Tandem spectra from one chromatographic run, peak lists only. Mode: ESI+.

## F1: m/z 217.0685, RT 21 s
{"msms": [[85.028, 7], [86.034, 1], [122.127, 2], [127.030, 2], [159.083, 2], [162.009, 3], [165.009, 3], [193.001, 3], [201.088, 2], [217.069, 100]]}

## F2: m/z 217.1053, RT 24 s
{"msms": [[85.029, 4], [92.059, 3], [159.070, 3], [174.992, 7], [186.822, 4], [193.003, 9], [195.010, 4], [201.084, 3], [209.039, 3], [217.105, 100]]}

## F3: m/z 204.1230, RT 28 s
{"msms": [[85.027, 12], [144.093, 11], [145.056, 7], [156.985, 14], [164.032, 8], [174.984, 8], [181.988, 6], [184.983, 7], [193.001, 37], [204.125, 100]]}

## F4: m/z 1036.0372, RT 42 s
{"msms": [[115.036, 52], [287.283, 12], [309.108, 14], [526.501, 27], [657.909, 14], [790.007, 14], [800.715, 12], [913.250, 19], [943.986, 100], [945.000, 26]]}

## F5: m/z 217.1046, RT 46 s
{"msms": [[84.959, 5], [112.026, 3], [125.981, 3], [144.101, 3], [163.027, 4], [173.842, 4], [193.008, 3], [197.986, 4], [205.062, 4], [217.104, 100]]}

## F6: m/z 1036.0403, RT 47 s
{"msms": [[115.038, 27], [137.049, 7], [456.884, 7], [526.386, 7], [526.508, 24], [572.574, 12], [573.013, 8], [657.954, 8], [943.992, 100], [944.984, 15]]}

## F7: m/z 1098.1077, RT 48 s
{"msms": [[117.060, 3], [160.044, 3], [160.075, 100], [161.078, 6], [177.008, 5], [177.049, 3], [177.102, 99], [178.104, 11], [669.546, 4], [922.008, 7]]}

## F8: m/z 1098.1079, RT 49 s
{"msms": [[132.081, 3], [160.075, 82], [161.077, 10], [177.102, 100], [178.104, 21], [182.949, 3], [195.117, 3], [789.973, 5], [818.727, 3], [922.012, 5]]}

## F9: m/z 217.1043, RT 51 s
{"msms": [[85.030, 7], [118.091, 4], [130.092, 2], [140.068, 2], [147.992, 3], [177.011, 4], [192.067, 3], [193.000, 3], [195.019, 3], [217.105, 100]]}

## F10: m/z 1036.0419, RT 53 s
{"msms": [[115.036, 43], [116.044, 9], [526.512, 21], [527.008, 18], [572.524, 12], [572.550, 13], [573.029, 12], [834.139, 13], [943.993, 100], [944.997, 15]]}

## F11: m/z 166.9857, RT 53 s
{"msms": [[84.960, 100], [102.974, 15], [103.979, 17], [120.018, 19], [123.984, 17], [125.986, 20], [143.999, 37], [144.998, 20], [162.008, 30], [166.986, 47]]}

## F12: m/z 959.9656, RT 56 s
{"msms": [[377.918, 6], [421.995, 11], [489.981, 8], [581.838, 8], [618.859, 6], [818.801, 8], [921.737, 9], [957.179, 8], [957.984, 29], [959.959, 100]]}

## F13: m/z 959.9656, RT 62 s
{"msms": [[291.078, 13], [403.917, 15], [431.424, 12], [619.789, 13], [641.973, 17], [674.824, 12], [711.936, 16], [740.239, 14], [957.988, 48], [959.964, 100]]}

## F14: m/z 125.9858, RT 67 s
{"msms": [[84.960, 100], [88.944, 7], [102.970, 8], [105.028, 5], [107.955, 6], [112.005, 8], [113.032, 6], [114.013, 8], [115.973, 7]]}

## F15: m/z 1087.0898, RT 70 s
{"msms": [[166.089, 10], [357.908, 5], [496.513, 5], [636.314, 5], [677.973, 5], [807.983, 4], [922.012, 100], [923.008, 21], [924.016, 6], [1018.741, 4]]}

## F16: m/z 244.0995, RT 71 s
{"msms": [[120.082, 42], [121.083, 20], [131.047, 10], [149.060, 8], [166.084, 100], [179.908, 8], [194.947, 10], [197.913, 8], [204.951, 8], [217.167, 7]]}

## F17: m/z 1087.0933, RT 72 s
{"msms": [[166.085, 26], [389.930, 5], [655.970, 4], [677.951, 6], [677.987, 7], [789.981, 5], [922.008, 100], [922.612, 6], [923.003, 16], [924.013, 6]]}

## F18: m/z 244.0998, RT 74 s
{"msms": [[120.081, 55], [121.085, 7], [166.084, 100], [167.089, 10], [174.973, 8], [184.043, 11], [187.999, 7], [201.957, 7], [212.961, 11], [225.082, 5]]}

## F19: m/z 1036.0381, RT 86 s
{"msms": [[115.037, 55], [330.985, 9], [526.505, 40], [528.514, 9], [572.537, 17], [635.249, 9], [921.996, 13], [943.994, 100], [944.985, 18], [979.012, 11]]}

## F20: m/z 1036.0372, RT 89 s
{"msms": [[115.035, 54], [371.858, 12], [474.959, 9], [526.503, 19], [527.008, 18], [573.043, 10], [578.048, 10], [922.020, 12], [943.998, 100], [945.001, 38]]}

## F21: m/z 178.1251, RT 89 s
{"msms": [[86.974, 15], [95.082, 12], [101.001, 25], [131.000, 23], [137.014, 9], [140.958, 10], [149.013, 52], [150.011, 14], [167.023, 28], [178.122, 100]]}

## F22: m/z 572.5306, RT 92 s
{"msms": [[149.013, 23], [170.054, 17], [172.998, 20], [320.979, 10], [335.198, 12], [386.934, 10], [410.827, 10], [421.894, 11], [497.205, 10], [526.500, 100]]}

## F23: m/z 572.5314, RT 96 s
{"msms": [[191.866, 13], [442.285, 13], [463.987, 12], [526.499, 100], [527.007, 21], [527.488, 13], [528.937, 12], [530.584, 15], [532.026, 18], [544.508, 15]]}

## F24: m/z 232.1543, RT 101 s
{"msms": [[85.028, 24], [90.947, 9], [143.004, 9], [143.974, 6], [145.021, 10], [156.998, 9], [173.088, 13], [208.970, 10], [210.121, 7], [232.156, 100]]}

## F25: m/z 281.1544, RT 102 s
{"msms": [[83.084, 15], [112.046, 13], [150.074, 28], [173.131, 100], [175.114, 12], [181.027, 14], [201.116, 31], [246.061, 19], [265.250, 16], [272.161, 14]]}

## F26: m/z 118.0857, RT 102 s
{"msms": [[115.522, 12], [118.086, 100]]}

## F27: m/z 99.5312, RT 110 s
{"msms": [[86.932, 38], [86.959, 23], [87.001, 100], [96.009, 66]]}

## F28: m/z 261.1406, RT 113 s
{"msms": [[84.040, 25], [86.093, 32], [132.101, 100], [182.948, 23], [188.936, 23], [196.981, 23], [204.996, 52], [223.062, 26], [224.053, 40], [232.065, 21]]}

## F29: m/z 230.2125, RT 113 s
{"msms": [[86.096, 17], [101.005, 11], [110.101, 11], [130.126, 17], [151.023, 14], [154.946, 11], [182.992, 11], [200.111, 16], [221.962, 11], [230.209, 100]]}

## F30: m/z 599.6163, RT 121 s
{"msms": [[120.080, 13], [189.087, 10], [217.083, 15], [445.249, 27], [446.260, 11], [568.756, 13], [574.289, 11], [593.615, 13], [593.950, 11], [599.616, 100]]}

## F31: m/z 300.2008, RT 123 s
{"msms": [[102.091, 9], [123.116, 12], [145.051, 12], [159.061, 5], [193.139, 58], [202.106, 12], [216.123, 20], [250.155, 9], [268.961, 5], [300.200, 100]]}

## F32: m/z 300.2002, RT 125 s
{"msms": [[102.089, 25], [193.137, 67], [202.107, 100], [203.112, 24], [217.127, 22], [256.322, 17], [266.213, 19], [268.877, 19], [290.911, 19], [300.199, 92]]}

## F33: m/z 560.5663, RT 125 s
{"msms": [[126.056, 15], [171.076, 11], [189.086, 15], [217.084, 9], [359.652, 11], [433.507, 13], [466.150, 11], [501.201, 13], [555.573, 11], [560.569, 100]]}

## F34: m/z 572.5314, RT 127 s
{"msms": [[114.056, 17], [114.968, 13], [131.000, 25], [149.012, 24], [164.984, 14], [333.058, 13], [353.216, 13], [433.944, 18], [526.504, 100], [527.520, 19]]}

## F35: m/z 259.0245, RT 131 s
{"msms": [[131.005, 44], [149.010, 66], [166.980, 45], [167.025, 36], [184.988, 100], [203.000, 70], [223.051, 91], [241.063, 24], [242.192, 21], [259.025, 75]]}

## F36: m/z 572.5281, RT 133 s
{"msms": [[131.000, 11], [133.095, 8], [149.011, 9], [167.030, 8], [255.004, 8], [347.813, 8], [526.509, 100], [527.008, 28], [565.981, 7], [569.309, 26]]}

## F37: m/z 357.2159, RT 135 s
{"msms": [[123.117, 20], [124.120, 12], [143.096, 16], [194.072, 10], [202.106, 11], [216.125, 23], [250.156, 59], [355.211, 16], [355.245, 25], [357.215, 100]]}

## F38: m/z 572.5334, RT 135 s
{"msms": [[102.011, 15], [149.011, 15], [266.926, 16], [444.170, 14], [526.507, 100], [527.009, 26], [527.518, 18], [546.287, 13], [554.234, 12], [554.514, 13]]}

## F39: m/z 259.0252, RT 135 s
{"msms": [[131.001, 32], [149.011, 20], [167.023, 20], [184.986, 100], [204.038, 16], [213.221, 12], [214.014, 13], [223.051, 38], [252.852, 12], [259.027, 70]]}

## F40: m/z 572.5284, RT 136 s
{"msms": [[178.990, 8], [182.083, 9], [188.002, 9], [250.040, 9], [276.931, 9], [423.917, 11], [526.503, 100], [527.005, 18], [535.523, 10], [545.966, 9]]}

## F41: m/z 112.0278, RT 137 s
{"msms": [[79.018, 12], [81.877, 7], [84.040, 9], [94.064, 5], [101.028, 13], [102.024, 15], [109.030, 13], [112.028, 100]]}

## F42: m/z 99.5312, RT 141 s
{"msms": [[86.880, 22], [87.004, 85], [87.082, 9], [88.026, 12], [90.947, 17], [91.081, 24], [96.009, 100], [97.026, 18]]}

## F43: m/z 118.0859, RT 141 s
{"msms": [[105.520, 10], [106.989, 9], [107.518, 10], [118.088, 100]]}

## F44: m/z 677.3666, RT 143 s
{"msms": [[89.060, 13], [133.087, 7], [437.238, 7], [666.375, 17], [666.869, 6], [667.392, 6], [674.355, 25], [674.869, 27], [675.387, 17], [677.370, 100]]}

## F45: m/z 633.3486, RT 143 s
{"msms": [[89.060, 13], [133.086, 16], [283.167, 9], [470.292, 8], [495.109, 10], [622.340, 8], [623.348, 8], [630.334, 20], [630.840, 20], [633.341, 100]]}

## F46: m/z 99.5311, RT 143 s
{"msms": [[86.997, 28], [88.025, 55], [95.988, 43], [96.008, 100], [97.010, 31]]}

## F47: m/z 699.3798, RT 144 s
{"msms": [[89.059, 15], [133.086, 15], [177.112, 8], [437.233, 5], [688.393, 17], [688.889, 10], [696.370, 32], [696.887, 20], [697.403, 18], [699.381, 100]]}

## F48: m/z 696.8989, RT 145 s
{"msms": [[89.058, 35], [133.085, 46], [375.200, 13], [437.231, 18], [481.264, 20], [685.922, 20], [686.418, 12], [688.393, 31], [688.896, 14], [696.901, 100]]}

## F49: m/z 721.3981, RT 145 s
{"msms": [[89.058, 11], [133.086, 6], [177.109, 7], [710.395, 11], [710.902, 13], [711.409, 6], [718.384, 21], [718.912, 32], [719.414, 15], [721.395, 100]]}

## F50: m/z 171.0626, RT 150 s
{"msms": [[130.999, 9], [133.037, 10], [143.996, 8], [148.016, 22], [148.984, 8], [149.997, 7], [150.015, 7], [159.057, 8], [160.073, 9], [171.064, 100]]}

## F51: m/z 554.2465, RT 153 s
{"msms": [[148.003, 5], [500.237, 5], [502.247, 4], [508.193, 5], [518.229, 9], [536.183, 4], [536.235, 23], [537.228, 6], [552.228, 19], [554.244, 100]]}

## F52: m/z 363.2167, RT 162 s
{"msms": [[128.066, 10], [151.075, 11], [193.973, 11], [205.121, 13], [263.179, 11], [281.187, 15], [337.848, 12], [345.205, 20], [361.182, 12], [363.212, 100]]}

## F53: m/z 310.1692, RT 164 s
{"msms": [[138.021, 81], [139.026, 6], [140.019, 3], [156.068, 3], [157.126, 2], [198.000, 2], [198.044, 61], [199.051, 8], [308.210, 3], [310.169, 100]]}

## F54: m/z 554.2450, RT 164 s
{"msms": [[337.255, 3], [500.217, 7], [501.221, 3], [502.269, 4], [518.224, 9], [519.214, 3], [536.244, 14], [537.229, 5], [538.290, 4], [554.246, 100]]}

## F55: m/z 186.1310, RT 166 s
{"msms": [[127.096, 27], [128.070, 14], [140.043, 13], [145.105, 20], [160.038, 11], [163.116, 98], [164.111, 11], [177.024, 11], [181.114, 16], [186.132, 100]]}

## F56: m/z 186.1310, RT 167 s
{"msms": [[77.004, 11], [112.125, 9], [135.083, 10], [145.103, 22], [153.094, 9], [163.115, 100], [163.942, 14], [164.116, 25], [181.126, 25], [186.130, 39]]}

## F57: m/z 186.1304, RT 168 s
{"msms": [[99.080, 13], [127.098, 28], [139.110, 17], [145.103, 29], [163.097, 39], [163.117, 88], [163.927, 14], [181.126, 75], [182.130, 13], [186.129, 100]]}

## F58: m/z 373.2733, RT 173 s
{"msms": [[145.100, 20], [147.116, 14], [159.118, 19], [193.121, 17], [195.138, 16], [241.193, 15], [337.252, 23], [355.262, 84], [356.265, 23], [373.278, 100]]}

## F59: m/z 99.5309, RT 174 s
{"msms": [[87.004, 100], [90.946, 41], [96.011, 43]]}

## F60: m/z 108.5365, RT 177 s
{"msms": [[84.016, 10], [86.006, 17], [87.004, 30], [90.092, 10], [95.008, 13], [95.983, 14], [96.009, 100], [97.977, 14], [106.035, 11], [107.018, 14]]}

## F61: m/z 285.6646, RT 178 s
{"msms": [[196.099, 48], [206.117, 38], [215.119, 100], [224.123, 35], [233.125, 53], [260.145, 44], [262.832, 25], [263.151, 58], [272.154, 93], [274.154, 36]]}

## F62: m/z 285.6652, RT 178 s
{"msms": [[123.042, 30], [128.040, 25], [194.224, 29], [215.125, 32], [224.124, 100], [233.131, 33], [235.121, 25], [263.005, 38], [272.161, 84], [274.155, 49]]}

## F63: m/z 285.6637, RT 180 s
{"msms": [[104.112, 34], [105.071, 33], [173.084, 28], [215.119, 35], [224.128, 100], [233.127, 57], [242.139, 51], [263.150, 78], [272.152, 56], [282.873, 31]]}

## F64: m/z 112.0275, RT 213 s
{"msms": [[75.012, 16], [84.015, 13], [88.023, 50], [93.011, 20], [97.028, 36], [98.010, 17], [99.019, 22], [106.014, 13], [107.022, 14], [112.029, 100]]}

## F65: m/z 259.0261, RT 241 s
{"msms": [[131.001, 29], [166.971, 15], [184.994, 21], [186.985, 19], [208.113, 15], [215.985, 13], [219.048, 12], [223.052, 100], [235.059, 14], [259.027, 60]]}

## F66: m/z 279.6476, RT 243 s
{"msms": [[108.087, 37], [137.110, 41], [147.024, 54], [184.075, 50], [190.038, 40], [190.970, 41], [193.118, 53], [220.073, 41], [240.099, 100], [256.969, 74]]}

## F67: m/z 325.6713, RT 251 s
{"msms": [[104.108, 40], [125.004, 25], [136.929, 23], [158.101, 19], [184.074, 100], [240.103, 23], [263.007, 20], [279.878, 22], [280.151, 59], [289.152, 65]]}

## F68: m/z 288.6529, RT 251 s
{"msms": [[105.068, 34], [124.997, 34], [214.942, 47], [236.960, 38], [240.100, 52], [249.095, 35], [253.201, 41], [256.000, 100], [269.905, 42], [287.134, 40]]}

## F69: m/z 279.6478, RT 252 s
{"msms": [[148.037, 42], [149.011, 67], [168.120, 34], [176.050, 33], [180.957, 48], [184.075, 100], [198.968, 34], [240.100, 90], [241.889, 36], [245.229, 35]]}

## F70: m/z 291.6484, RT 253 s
{"msms": [[104.109, 65], [119.015, 74], [136.929, 54], [139.025, 77], [150.038, 60], [154.965, 56], [180.967, 58], [184.072, 100], [228.203, 56], [289.163, 96]]}

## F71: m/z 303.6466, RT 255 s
{"msms": [[157.023, 82], [162.946, 100], [184.075, 57], [192.869, 57], [198.967, 96], [212.221, 59], [212.240, 77], [218.078, 77], [227.173, 73], [261.146, 80]]}

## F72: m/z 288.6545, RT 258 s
{"msms": [[81.071, 36], [166.020, 37], [168.987, 34], [170.913, 32], [184.074, 70], [214.844, 37], [227.202, 98], [233.064, 36], [240.098, 100], [287.136, 41]]}

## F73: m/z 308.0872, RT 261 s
{"msms": [[83.091, 14], [184.072, 25], [226.045, 12], [240.099, 16], [253.953, 13], [285.070, 100], [286.068, 16], [303.065, 24], [303.081, 27], [308.090, 51]]}

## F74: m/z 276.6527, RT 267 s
{"msms": [[104.107, 67], [112.992, 47], [117.999, 43], [125.000, 62], [131.001, 35], [150.055, 43], [163.009, 41], [172.129, 36], [184.079, 100], [198.964, 57]]}

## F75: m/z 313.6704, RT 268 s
{"msms": [[85.101, 11], [131.001, 11], [149.058, 15], [158.041, 13], [167.024, 9], [198.967, 9], [254.983, 9], [277.153, 16], [286.164, 27], [313.672, 100]]}

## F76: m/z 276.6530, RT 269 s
{"msms": [[109.097, 57], [125.000, 72], [132.082, 72], [167.045, 59], [184.073, 100], [205.997, 57], [234.947, 59], [243.867, 57], [258.988, 67], [268.165, 93]]}

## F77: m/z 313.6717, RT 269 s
{"msms": [[112.996, 8], [131.002, 10], [162.945, 9], [172.950, 11], [184.074, 19], [256.977, 10], [268.149, 9], [276.133, 9], [277.158, 18], [313.673, 100]]}

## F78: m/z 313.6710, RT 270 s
{"msms": [[118.920, 22], [184.073, 14], [185.966, 15], [228.971, 20], [247.126, 11], [276.921, 14], [277.157, 30], [280.147, 11], [286.157, 28], [313.671, 100]]}

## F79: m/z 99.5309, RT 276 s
{"msms": [[87.002, 100], [88.023, 48], [95.981, 27], [96.009, 74]]}

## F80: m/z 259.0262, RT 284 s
{"msms": [[131.000, 28], [149.012, 39], [166.975, 13], [167.019, 10], [184.992, 17], [194.986, 10], [203.000, 26], [223.046, 100], [227.051, 11], [259.024, 47]]}

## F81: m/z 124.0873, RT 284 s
{"msms": [[79.022, 10], [124.087, 100]]}

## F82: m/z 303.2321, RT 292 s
{"msms": [[83.087, 12], [107.088, 12], [119.086, 18], [157.100, 13], [161.095, 21], [176.150, 12], [201.121, 14], [201.142, 13], [257.975, 13], [303.232, 100]]}

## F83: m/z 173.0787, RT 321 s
{"msms": [[131.931, 5], [132.003, 3], [148.984, 2], [149.936, 7], [150.012, 9], [171.013, 4], [173.078, 100]]}

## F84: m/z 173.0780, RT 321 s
{"msms": [[131.930, 5], [137.964, 5], [150.016, 10], [154.967, 4], [167.022, 4], [167.953, 2], [173.078, 100]]}

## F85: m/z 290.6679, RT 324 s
{"msms": [[82.945, 49], [130.048, 53], [162.944, 49], [183.169, 72], [198.110, 63], [206.981, 49], [227.200, 100], [231.132, 44], [240.957, 74], [245.186, 63]]}

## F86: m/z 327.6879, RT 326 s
{"msms": [[104.105, 12], [166.094, 12], [167.026, 16], [184.074, 50], [221.106, 12], [256.010, 13], [281.882, 12], [299.678, 34], [300.173, 17], [327.685, 100]]}

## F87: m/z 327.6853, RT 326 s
{"msms": [[77.004, 27], [167.043, 14], [184.070, 13], [197.042, 10], [256.006, 12], [291.175, 23], [292.178, 11], [300.171, 16], [304.360, 15], [327.684, 100]]}

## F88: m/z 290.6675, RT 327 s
{"msms": [[154.949, 82], [156.832, 54], [173.075, 82], [184.071, 100], [197.960, 64], [198.964, 56], [225.013, 64], [244.254, 82], [248.957, 74], [255.993, 64]]}

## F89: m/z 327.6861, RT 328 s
{"msms": [[121.099, 11], [124.993, 13], [140.998, 14], [162.892, 12], [184.072, 29], [210.967, 16], [299.679, 23], [304.941, 12], [309.178, 18], [327.690, 100]]}

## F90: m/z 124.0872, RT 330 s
{"msms": [[81.068, 7], [99.948, 10], [113.959, 18], [124.085, 100]]}

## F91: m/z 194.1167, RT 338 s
{"msms": [[87.046, 11], [89.058, 22], [116.041, 10], [131.072, 11], [134.963, 13], [135.043, 56], [140.014, 11], [175.097, 11], [186.916, 8], [194.120, 100]]}

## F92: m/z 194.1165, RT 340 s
{"msms": [[135.042, 17], [149.011, 6], [164.990, 15], [167.018, 10], [168.944, 5], [169.987, 8], [177.117, 7], [177.148, 8], [188.971, 6], [194.120, 100]]}

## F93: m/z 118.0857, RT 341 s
{"msms": [[98.020, 13], [106.009, 8], [118.084, 100]]}

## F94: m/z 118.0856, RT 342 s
{"msms": [[79.020, 9], [106.963, 10], [107.123, 9], [118.084, 100]]}

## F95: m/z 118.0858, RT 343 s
{"msms": [[98.989, 15], [118.084, 100]]}

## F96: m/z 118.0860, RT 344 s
{"msms": [[90.037, 6], [107.024, 6], [116.031, 11], [118.085, 100]]}

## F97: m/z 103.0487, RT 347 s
{"msms": [[79.020, 17], [88.023, 100], [88.100, 3], [97.028, 35], [98.026, 10], [100.032, 9]]}

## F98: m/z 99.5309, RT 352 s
{"msms": [[78.000, 44], [87.002, 100], [88.004, 42], [89.940, 21], [90.945, 23], [96.007, 82], [97.009, 30]]}

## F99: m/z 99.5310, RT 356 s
{"msms": [[87.003, 100], [90.944, 8], [96.009, 71], [97.011, 16], [97.027, 19]]}

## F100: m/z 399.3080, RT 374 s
{"msms": [[136.931, 8], [177.016, 7], [206.955, 5], [225.999, 5], [260.917, 8], [289.975, 7], [291.077, 5], [338.873, 6], [399.305, 100]]}

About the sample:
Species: Mus musculus
Mass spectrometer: maXis
Preparation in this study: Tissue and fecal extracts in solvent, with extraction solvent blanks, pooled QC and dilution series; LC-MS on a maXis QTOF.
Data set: CalTech murine model autism study
Accession: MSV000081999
